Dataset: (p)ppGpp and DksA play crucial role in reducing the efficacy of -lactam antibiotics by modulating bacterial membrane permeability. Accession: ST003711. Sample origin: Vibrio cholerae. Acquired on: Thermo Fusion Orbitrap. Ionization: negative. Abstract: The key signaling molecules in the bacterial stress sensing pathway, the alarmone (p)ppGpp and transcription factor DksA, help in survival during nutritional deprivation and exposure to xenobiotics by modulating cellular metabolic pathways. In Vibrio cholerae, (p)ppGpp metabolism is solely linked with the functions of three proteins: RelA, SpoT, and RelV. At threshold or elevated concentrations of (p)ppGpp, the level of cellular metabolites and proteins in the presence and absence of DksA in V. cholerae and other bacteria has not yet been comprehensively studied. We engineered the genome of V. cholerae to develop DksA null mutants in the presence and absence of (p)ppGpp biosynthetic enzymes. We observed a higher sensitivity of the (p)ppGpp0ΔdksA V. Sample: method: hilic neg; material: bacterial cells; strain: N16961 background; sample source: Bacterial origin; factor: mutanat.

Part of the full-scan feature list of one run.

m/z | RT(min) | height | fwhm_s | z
227.104 | 1.62 | 5.4e3 | 18 | -
116.921 | 1.62 | 4.9e3 | 11 | -
87.045 | 1.65 | 2.4e4 | 30 | -
160.844 | 1.65 | 1.3e4 | 16 | -
173.004 | 1.65 | 8.6e3 | 21 | -
238.072 | 1.65 | 8.1e3 | 11 | -
88.040 | 1.65 | 7.4e3 | 19 | -
391.021 | 1.65 | 7.4e3 | 28 | -
380.889 | 1.65 | 7.2e3 | 18 | -
720.436 | 1.65 | 6.4e3 | 7 | -
118.001 | 1.65 | 5.4e3 | 11 | -
161.009 | 1.68 | 5.2e4 | 25 | -
112.897 | 1.68 | 4.7e4 | 44 | -
99.009 | 1.68 | 3.5e4 | 37 | -
144.870 | 1.68 | 2.9e4 | 30 | -
329.153 | 1.68 | 1.5e4 | 59 | -
449.174 | 1.68 | 1.0e4 | 12 | -
114.894 | 1.68 | 8.6e3 | 28 | -
176.843 | 1.68 | 7.6e3 | 21 | -
159.939 | 1.68 | 7.3e3 | 16 | -
158.127 | 1.68 | 5.8e3 | 19 | -
248.174 | 1.68 | 5.3e3 | 23 | -
412.219 | 1.68 | 5.1e3 | 7 | -
110.900 | 1.71 | 4.9e4 | 50 | -
949.245 | 1.71 | 1.0e4 | 30 | -
146.867 | 1.74 | 2.8e4 | 44 | -
703.641 | 1.74 | 1.2e4 | 25 | -
134.865 | 1.74 | 9.1e3 | 28 | -
148.864 | 1.74 | 8.3e3 | 25 | -
166.051 | 1.77 | 4.6e4 | 16 | -
112.017 | 1.77 | 1.2e4 | 12 | -
202.028 | 1.77 | 6.8e3 | 9 | -
340.946 | 1.77 | 6.6e3 | 12 | -
178.840 | 1.77 | 5.4e3 | 12 | -
308.236 | 1.80 | 2.9e4 | 18 | -
310.234 | 1.80 | 1.1e4 | 16 | -
506.633 | 1.80 | 9.3e3 | 30 | -
876.262 | 1.80 | 7.5e3 | 11 | -
505.301 | 1.80 | 6.7e3 | 12 | -
137.036 | 1.83 | 5.2e4 | 30 | -
146.997 | 1.83 | 1.7e4 | 18 | -
987.657 | 1.83 | 1.1e4 | 28 | -
182.022 | 1.83 | 9.4e3 | 16 | -
846.314 | 1.85 | 1.4e4 | 32 | -
880.318 | 1.85 | 9.3e3 | 16 | -
116.004 | 1.85 | 8.6e3 | 25 | -
988.322 | 1.85 | 8.3e3 | 14 | -
791.980 | 1.85 | 7.0e3 | 14 | -
842.986 | 1.88 | 2.0e4 | 25 | -
844.983 | 1.88 | 1.8e4 | 30 | -
844.317 | 1.88 | 1.7e4 | 30 | -
216.906 | 1.88 | 1.6e4 | 37 | -
781.675 | 1.88 | 1.5e4 | 21 | -
163.902 | 1.88 | 1.4e4 | 36 | -
214.908 | 1.88 | 1.2e4 | 36 | -
702.310 | 1.88 | 1.2e4 | 34 | -
666.974 | 1.88 | 1.1e4 | 20 | -
666.309 | 1.88 | 8.2e3 | 14 | -
665.643 | 1.88 | 7.4e3 | 18 | -
986.990 | 1.91 | 1.2e4 | 30 | -
976.686 | 1.91 | 1.0e4 | 9 | -
622.665 | 1.91 | 9.6e3 | 9 | -
984.992 | 1.91 | 7.2e3 | 18 | -
791.315 | 1.91 | 6.6e3 | 11 | -
945.262 | 1.94 | 1.4e4 | 18 | -
986.325 | 1.94 | 1.2e4 | 27 | -
917.513 | 1.94 | 8.2e3 | 12 | -
675.002 | 1.97 | 1.7e4 | 16 | -
701.644 | 1.97 | 1.5e4 | 32 | -
843.239 | 1.97 | 1.4e4 | 21 | -
543.493 | 1.97 | 1.3e4 | 14 | -
928.342 | 1.97 | 1.2e4 | 25 | -
800.009 | 1.97 | 1.2e4 | 23 | -
700.312 | 1.97 | 1.2e4 | 28 | -
822.336 | 1.97 | 9.3e3 | 12 | -
821.670 | 1.97 | 8.6e3 | 23 | -
763.342 | 1.97 | 6.3e3 | 11 | -
641.664 | 2.00 | 2.8e4 | 20 | -
872.677 | 2.00 | 2.5e4 | 25 | -
551.328 | 2.00 | 2.5e4 | 18 | -
642.330 | 2.00 | 2.2e4 | 14 | -
640.999 | 2.00 | 1.9e4 | 20 | -
553.325 | 2.00 | 1.9e4 | 21 | -
410.985 | 2.00 | 1.8e4 | 21 | -
692.005 | 2.00 | 1.7e4 | 20 | -
639.667 | 2.00 | 1.6e4 | 18 | -
927.012 | 2.00 | 1.5e4 | 25 | -
640.333 | 2.00 | 1.5e4 | 23 | -
843.651 | 2.00 | 1.5e4 | 34 | -
679.663 | 2.00 | 1.4e4 | 18 | -
983.343 | 2.00 | 1.4e4 | 25 | -
732.665 | 2.00 | 1.4e4 | 18 | -
434.491 | 2.00 | 1.3e4 | 18 | -
842.240 | 2.00 | 1.3e4 | 32 | 2
410.652 | 2.00 | 1.2e4 | 12 | -
405.992 | 2.00 | 1.2e4 | 23 | -
870.679 | 2.00 | 1.2e4 | 18 | -
426.323 | 2.00 | 1.1e4 | 16 | -
842.320 | 2.00 | 1.0e4 | 32 | -
492.487 | 2.00 | 1.0e4 | 18 | -
597.495 | 2.00 | 9.3e3 | 14 | -
818.342 | 2.00 | 9.1e3 | 20 | -
804.668 | 2.00 | 7.9e3 | 11 | -
799.343 | 2.00 | 7.3e3 | 14 | -
478.294 | 2.03 | 5.3e4 | 11 | -
836.509 | 2.03 | 4.8e4 | 18 | -
944.512 | 2.03 | 4.5e4 | 21 | 2
499.657 | 2.03 | 4.0e4 | 21 | -
785.004 | 2.03 | 3.5e4 | 23 | 1
979.349 | 2.03 | 3.5e4 | 27 | 1
766.670 | 2.03 | 3.4e4 | 20 | -
978.683 | 2.03 | 3.1e4 | 25 | -
834.678 | 2.03 | 2.8e4 | 18 | -
697.996 | 2.03 | 2.4e4 | 16 | -
552.660 | 2.03 | 2.4e4 | 21 | -
730.668 | 2.03 | 2.2e4 | 20 | -
945.344 | 2.03 | 2.1e4 | 11 | -
785.669 | 2.03 | 2.0e4 | 23 | -
678.997 | 2.03 | 1.9e4 | 21 | -
462.324 | 2.03 | 1.7e4 | 20 | -
837.258 | 2.03 | 1.5e4 | 23 | 2
702.975 | 2.03 | 1.5e4 | 32 | -
944.679 | 2.03 | 1.4e4 | 14 | -
871.345 | 2.03 | 1.4e4 | 21 | -
932.760 | 2.03 | 1.4e4 | 16 | -
554.657 | 2.03 | 1.4e4 | 11 | -
839.255 | 2.03 | 1.4e4 | 14 | 2
446.653 | 2.03 | 1.3e4 | 18 | -
918.510 | 2.03 | 1.3e4 | 12 | -
438.485 | 2.03 | 1.3e4 | 25 | -
943.763 | 2.03 | 1.2e4 | 27 | 2
943.347 | 2.03 | 1.2e4 | 20 | -
925.014 | 2.03 | 1.2e4 | 20 | -
877.260 | 2.03 | 1.2e4 | 21 | 2
487.494 | 2.03 | 1.2e4 | 14 | -
984.008 | 2.03 | 1.1e4 | 20 | -
879.756 | 2.03 | 1.1e4 | 18 | -
662.660 | 2.03 | 1.1e4 | 11 | -
514.661 | 2.03 | 1.0e4 | 16 | 3
941.517 | 2.03 | 1.0e4 | 21 | -
733.332 | 2.03 | 1.0e4 | 16 | -
787.667 | 2.03 | 9.9e3 | 14 | -
980.680 | 2.06 | 4.9e4 | 21 | 1
500.322 | 2.06 | 3.8e4 | 14 | -
839.504 | 2.06 | 3.5e4 | 16 | 1
692.670 | 2.06 | 3.4e4 | 23 | 1
658.666 | 2.06 | 3.4e4 | 21 | -
783.672 | 2.06 | 3.0e4 | 23 | -
677.000 | 2.06 | 3.0e4 | 23 | -
677.665 | 2.06 | 2.9e4 | 21 | -
658.001 | 2.06 | 2.9e4 | 21 | -
678.331 | 2.06 | 2.7e4 | 21 | -
767.336 | 2.06 | 2.7e4 | 12 | -
445.988 | 2.06 | 2.6e4 | 14 | -
730.003 | 2.06 | 2.6e4 | 21 | -
977.352 | 2.06 | 2.3e4 | 20 | -
802.005 | 2.06 | 2.3e4 | 20 | -
500.988 | 2.06 | 2.0e4 | 20 | -
661.329 | 2.06 | 2.0e4 | 21 | -
445.322 | 2.06 | 2.0e4 | 23 | -
496.994 | 2.06 | 2.0e4 | 18 | -
463.655 | 2.06 | 1.9e4 | 25 | -
488.493 | 2.06 | 1.9e4 | 20 | -
841.003 | 2.06 | 1.9e4 | 20 | 3
657.335 | 2.06 | 1.8e4 | 20 | -
729.337 | 2.06 | 1.8e4 | 23 | -
836.342 | 2.06 | 1.7e4 | 20 | -
845.648 | 2.06 | 1.6e4 | 30 | -
604.997 | 2.06 | 1.6e4 | 20 | -
768.667 | 2.06 | 1.6e4 | 16 | -
384.483 | 2.06 | 1.5e4 | 18 | -
464.321 | 2.06 | 1.4e4 | 20 | -
949.745 | 2.06 | 1.4e4 | 27 | 2
820.340 | 2.06 | 1.4e4 | 21 | -
275.481 | 2.06 | 1.3e4 | 23 | -
749.668 | 2.06 | 1.3e4 | 11 | -
819.007 | 2.06 | 1.3e4 | 28 | -
643.660 | 2.06 | 1.2e4 | 21 | -
623.997 | 2.06 | 1.2e4 | 25 | -
443.990 | 2.06 | 1.2e4 | 18 | -
769.333 | 2.06 | 1.2e4 | 20 | -
353.987 | 2.06 | 1.1e4 | 14 | -
836.259 | 2.06 | 1.1e4 | 14 | 2
505.967 | 2.06 | 1.1e4 | 30 | -
518.655 | 2.06 | 1.0e4 | 20 | -
570.993 | 2.06 | 9.7e3 | 18 | -
889.011 | 2.06 | 9.6e3 | 11 | 2
542.494 | 2.06 | 9.5e3 | 12 | -
624.662 | 2.06 | 9.0e3 | 14 | -
319.241 | 2.06 | 7.9e3 | 11 | -
329.483 | 2.09 | 5.4e4 | 21 | -
301.983 | 2.09 | 5.3e4 | 21 | -
980.014 | 2.09 | 3.9e4 | 21 | 1
407.989 | 2.09 | 3.8e4 | 23 | -
248.979 | 2.09 | 3.6e4 | 21 | -
497.659 | 2.09 | 3.5e4 | 21 | -
515.993 | 2.09 | 3.5e4 | 20 | -
784.338 | 2.09 | 3.2e4 | 16 | -
873.342 | 2.09 | 2.7e4 | 20 | -
382.486 | 2.09 | 2.7e4 | 11 | -
731.334 | 2.09 | 2.7e4 | 20 | -
676.334 | 2.09 | 2.6e4 | 21 | -
675.669 | 2.09 | 2.5e4 | 16 | -
732.000 | 2.09 | 2.4e4 | 20 | -
835.510 | 2.09 | 2.4e4 | 21 | -
481.323 | 2.09 | 2.4e4 | 20 | -
978.017 | 2.09 | 2.3e4 | 25 | 1
436.488 | 2.09 | 2.2e4 | 23 | -
834.013 | 2.09 | 2.2e4 | 23 | -
516.659 | 2.09 | 2.2e4 | 20 | -
408.988 | 2.09 | 2.1e4 | 20 | -
764.673 | 2.09 | 2.1e4 | 20 | -
490.490 | 2.09 | 2.0e4 | 21 | -
872.011 | 2.09 | 2.0e4 | 23 | -
942.016 | 2.09 | 2.0e4 | 21 | 2
642.995 | 2.09 | 1.9e4 | 18 | -
875.339 | 2.09 | 1.9e4 | 21 | -
444.656 | 2.09 | 1.9e4 | 25 | -
358.980 | 2.09 | 1.9e4 | 23 | -
802.671 | 2.09 | 1.8e4 | 21 | -
588.661 | 2.09 | 1.6e4 | 14 | -
945.760 | 2.09 | 1.6e4 | 12 | -
841.243 | 2.09 | 1.6e4 | 14 | 2
479.326 | 2.09 | 1.5e4 | 25 | -
491.488 | 2.09 | 1.5e4 | 21 | -
606.329 | 2.09 | 1.4e4 | 21 | -
842.002 | 2.09 | 1.4e4 | 21 | -
749.002 | 2.09 | 1.4e4 | 23 | -
925.679 | 2.09 | 1.3e4 | 23 | -
513.996 | 2.09 | 1.2e4 | 14 | -
413.980 | 2.09 | 1.1e4 | 14 | -
851.757 | 2.09 | 9.7e3 | 20 | -
930.263 | 2.09 | 9.5e3 | 21 | 2
946.260 | 2.09 | 8.8e3 | 21 | -
458.996 | 2.09 | 8.5e3 | 12 | -
948.746 | 2.09 | 8.2e3 | 14 | -
837.507 | 2.12 | 5.4e4 | 21 | -
82.972 | 2.12 | 5.3e4 | 20 | -
498.325 | 2.12 | 4.9e4 | 20 | -
328.484 | 2.12 | 4.9e4 | 20 | -
330.481 | 2.12 | 4.5e4 | 23 | -
127.943 | 2.12 | 4.4e4 | 23 | -
108.920 | 2.12 | 4.4e4 | 23 | -
106.923 | 2.12 | 4.3e4 | 23 | -
356.983 | 2.12 | 4.2e4 | 23 | -
354.986 | 2.12 | 4.2e4 | 20 | -
460.993 | 2.12 | 4.1e4 | 21 | -
303.980 | 2.12 | 4.1e4 | 23 | -
96.987 | 2.12 | 3.8e4 | 23 | -
766.004 | 2.12 | 3.7e4 | 20 | -
218.941 | 2.12 | 3.4e4 | 23 | -
517.990 | 2.12 | 3.3e4 | 21 | -
659.998 | 2.12 | 3.3e4 | 23 | -
783.006 | 2.12 | 3.1e4 | 21 | 1
765.339 | 2.12 | 3.1e4 | 18 | -
331.480 | 2.12 | 3.0e4 | 20 | -
411.983 | 2.12 | 3.0e4 | 25 | -
481.989 | 2.12 | 2.8e4 | 21 | -
480.657 | 2.12 | 2.8e4 | 21 | -
551.994 | 2.12 | 2.8e4 | 20 | -
479.992 | 2.12 | 2.7e4 | 21 | -
302.981 | 2.12 | 2.7e4 | 21 | -
874.674 | 2.12 | 2.6e4 | 21 | -
835.011 | 2.12 | 2.6e4 | 21 | 3
660.663 | 2.12 | 2.6e4 | 23 | -
250.977 | 2.12 | 2.5e4 | 23 | -
782.341 | 2.12 | 2.5e4 | 21 | -
461.991 | 2.12 | 2.4e4 | 20 | -
489.491 | 2.12 | 2.3e4 | 21 | -
874.008 | 2.12 | 2.3e4 | 23 | -
355.985 | 2.12 | 2.3e4 | 25 | -
383.485 | 2.12 | 2.3e4 | 20 | -
327.486 | 2.12 | 2.3e4 | 23 | -
801.340 | 2.12 | 2.3e4 | 21 | -
246.982 | 2.12 | 2.3e4 | 23 | -
220.938 | 2.12 | 2.2e4 | 25 | -
435.490 | 2.12 | 2.2e4 | 20 | -
426.988 | 2.12 | 2.1e4 | 12 | -
437.487 | 2.12 | 2.1e4 | 20 | -
517.324 | 2.12 | 2.1e4 | 14 | -
199.970 | 2.12 | 2.1e4 | 27 | -
768.001 | 2.12 | 2.0e4 | 20 | -
357.982 | 2.12 | 2.0e4 | 21 | -
299.986 | 2.12 | 1.9e4 | 23 | -
482.654 | 2.12 | 1.9e4 | 25 | -
91.967 | 2.12 | 1.8e4 | 23 | -
800.674 | 2.12 | 1.8e4 | 21 | -
803.337 | 2.12 | 1.8e4 | 23 | -
427.654 | 2.12 | 1.8e4 | 16 | -
466.984 | 2.12 | 1.8e4 | 25 | -
786.334 | 2.12 | 1.7e4 | 20 | -
550.663 | 2.12 | 1.6e4 | 20 | -
381.488 | 2.12 | 1.6e4 | 14 | -
804.003 | 2.12 | 1.6e4 | 18 | -
700.978 | 2.12 | 1.6e4 | 25 | -
944.762 | 2.12 | 1.5e4 | 20 | -
605.663 | 2.12 | 1.5e4 | 20 | -
927.677 | 2.12 | 1.5e4 | 23 | -
428.320 | 2.12 | 1.5e4 | 23 | -
839.671 | 2.12 | 1.5e4 | 18 | -
587.995 | 2.12 | 1.4e4 | 18 | -
587.329 | 2.12 | 1.4e4 | 20 | -
276.480 | 2.12 | 1.4e4 | 25 | -
728.672 | 2.12 | 1.4e4 | 20 | -
764.007 | 2.12 | 1.3e4 | 25 | -
305.977 | 2.12 | 1.3e4 | 21 | -
843.738 | 2.12 | 1.3e4 | 14 | 2
929.008 | 2.12 | 1.3e4 | 14 | -
483.320 | 2.12 | 1.3e4 | 21 | -
146.967 | 2.12 | 1.3e4 | 20 | -
589.326 | 2.12 | 1.2e4 | 21 | -
943.263 | 2.12 | 1.1e4 | 20 | -
748.336 | 2.12 | 1.1e4 | 25 | -
352.989 | 2.12 | 1.1e4 | 21 | -
834.512 | 2.12 | 1.1e4 | 21 | -
876.005 | 2.12 | 1.1e4 | 25 | -
461.658 | 2.12 | 1.1e4 | 23 | -
604.332 | 2.12 | 9.9e3 | 7 | -
606.994 | 2.12 | 9.7e3 | 23 | -
674.337 | 2.12 | 8.9e3 | 16 | -
728.006 | 2.12 | 8.9e3 | 14 | -
291.210 | 2.12 | 8.5e3 | 12 | -
696.665 | 2.15 | 5.3e4 | 23 | -
659.332 | 2.15 | 3.2e4 | 23 | -
161.905 | 2.15 | 1.4e4 | 37 | -
747.005 | 2.15 | 1.1e4 | 20 | -
428.985 | 2.15 | 1.1e4 | 12 | -
496.328 | 2.15 | 1.1e4 | 20 | -
447.319 | 2.15 | 1.0e4 | 18 | -
190.037 | 2.15 | 9.4e3 | 30 | -
218.903 | 2.15 | 6.9e3 | 11 | -
98.025 | 2.18 | 3.5e4 | 71 | -
102.019 | 2.18 | 3.4e4 | 25 | -
173.082 | 2.18 | 3.0e4 | 16 | -
129.019 | 2.18 | 2.7e4 | 14 | -
112.999 | 2.18 | 1.1e4 | 25 | -
172.098 | 2.18 | 9.4e3 | 7 | -
297.153 | 2.21 | 4.7e4 | 9 | -
128.035 | 2.21 | 4.6e4 | 21 | -
132.868 | 2.21 | 3.7e4 | 32 | -
417.322 | 2.21 | 3.6e4 | 5 | -
269.212 | 2.21 | 3.4e4 | 44 | -
112.985 | 2.21 | 3.3e4 | 51 | -
88.004 | 2.21 | 3.2e4 | 16 | -
158.082 | 2.21 | 2.6e4 | 23 | -
159.066 | 2.21 | 2.2e4 | 18 | -
176.843 | 2.21 | 1.8e4 | 5 | -
134.865 | 2.21 | 1.7e4 | 21 | -
145.087 | 2.21 | 1.3e4 | 44 | -
100.004 | 2.21 | 1.3e4 | 12 | -
112.040 | 2.21 | 1.1e4 | 9 | -
159.103 | 2.21 | 9.9e3 | 16 | -
100.040 | 2.21 | 8.5e3 | 7 | -
660.461 | 2.21 | 8.1e3 | 12 | -
229.156 | 2.24 | 3.8e4 | 14 | -
143.071 | 2.24 | 3.6e4 | 48 | -
128.892 | 2.24 | 3.5e4 | 11 | -
142.051 | 2.24 | 3.4e4 | 23 | -
157.087 | 2.24 | 3.3e4 | 67 | -
130.889 | 2.24 | 3.0e4 | 12 | -
222.968 | 2.24 | 2.9e4 | 12 | -
190.018 | 2.24 | 2.8e4 | 14 | -
194.906 | 2.24 | 2.0e4 | 9 | -
245.060 | 2.24 | 1.5e4 | 9 | -
600.390 | 2.24 | 1.5e4 | 7 | -
141.019 | 2.24 | 1.4e4 | 12 | -
424.247 | 2.24 | 1.3e4 | 9 | -
297.244 | 2.24 | 1.2e4 | 60 | -
132.886 | 2.24 | 1.2e4 | 44 | -
168.832 | 2.24 | 1.2e4 | 11 | -
202.960 | 2.24 | 1.1e4 | 11 | -
161.842 | 2.24 | 9.5e3 | 18 | -
177.040 | 2.24 | 8.7e3 | 12 | -
132.900 | 2.27 | 3.3e4 | 18 | -
166.836 | 2.27 | 3.2e4 | 11 | -
186.828 | 2.27 | 3.0e4 | 12 | -
137.892 | 2.27 | 2.5e4 | 14 | -
131.071 | 2.27 | 1.8e4 | 16 | -
168.858 | 2.27 | 1.5e4 | 34 | -
185.118 | 2.27 | 1.5e4 | 53 | -
83.014 | 2.27 | 1.4e4 | 23 | -
361.069 | 2.27 | 1.4e4 | 7 | -
158.847 | 2.27 | 1.4e4 | 16 | -
123.022 | 2.27 | 1.3e4 | 9 | -
293.055 | 2.27 | 1.3e4 | 9 | -
322.115 | 2.27 | 1.1e4 | 12 | -
199.072 | 2.27 | 1.0e4 | 9 | -
238.049 | 2.27 | 8.3e3 | 9 | -
247.076 | 2.27 | 7.8e3 | 9 | -
262.093 | 2.27 | 7.8e3 | 12 | -
116.004 | 2.27 | 7.4e3 | 11 | -
408.627 | 2.30 | 4.6e4 | 37 | -
336.692 | 2.30 | 4.3e4 | 35 | -
482.559 | 2.30 | 3.8e4 | 27 | -
480.562 | 2.30 | 3.8e4 | 28 | -
318.720 | 2.30 | 3.6e4 | 35 | -
171.103 | 2.30 | 3.6e4 | 307 | -
220.002 | 2.30 | 3.4e4 | 7 | -
387.091 | 2.30 | 3.1e4 | 9 | -
197.954 | 2.30 | 2.6e4 | 7 | -
